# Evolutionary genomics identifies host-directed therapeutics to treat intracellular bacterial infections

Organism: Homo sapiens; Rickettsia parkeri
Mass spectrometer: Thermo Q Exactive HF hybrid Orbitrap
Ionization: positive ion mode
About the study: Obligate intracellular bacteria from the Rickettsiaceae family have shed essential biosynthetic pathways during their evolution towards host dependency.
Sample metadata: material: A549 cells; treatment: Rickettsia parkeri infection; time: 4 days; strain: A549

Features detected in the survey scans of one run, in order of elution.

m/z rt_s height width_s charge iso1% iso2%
602.5224 582 8.6e5 10 - - -
547.4722 583 4.7e6 15 1 38 -
831.7260 583 2.5e6 14 - - -
1593.3985 583 1.4e6 9 - - -
904.8246 583 4.2e6 12 - - -
519.4406 583 1.1e6 9 - - -
797.6630 584 3.1e6 12 1 60 19
874.7851 585 5.9e6 12 1 53 -
890.8093 585 4.5e6 13 - - -
825.6842 585 1.1e6 12 - - -
932.7696 585 1.8e6 12 1 68 -
839.6536 585 1.5e6 10 - - -
905.8275 585 8.9e5 13 - - -
930.7890 585 8.7e5 6 - - -
903.8204 586 1.2e7 12 - - -
861.7724 586 1.7e6 10 - - -
945.7735 586 8.1e6 14 - - -
856.7387 586 3.9e6 14 1 61 -
1454.0115 586 3.2e6 7 1 78 43
301.7924 586 3.1e6 2 - - -
1475.9884 586 2.2e6 9 1 101 51
880.7174 586 9.1e5 7 - - -
1407.0059 587 5.3e6 7 1 100 43
1049.8977 587 9.8e5 6 1 72 -
624.6407 587 1.4e6 59 - - -
1484.0411 587 8.9e5 4 - - -
970.7860 588 8.8e6 6 1 80 -
823.6784 588 6.5e6 12 1 51 -
573.4880 588 1.6e6 13 - - -
638.6561 588 1.3e6 19 - - -
574.4913 588 9.8e5 9 - - -
1437.9735 590 2.3e6 7 1 92 43
866.6717 590 9.4e5 10 1 31 -
929.8359 590 7.2e6 18 - - -
1497.0527 590 6.4e6 7 1 80 46
952.8317 590 3.3e6 6 1 58 -
938.8174 590 2.8e6 5 1 63 -
1023.8821 590 1.1e6 6 1 65 -
301.7865 590 9.5e5 4 - - -
764.5747 590 6.5e6 178 - - -
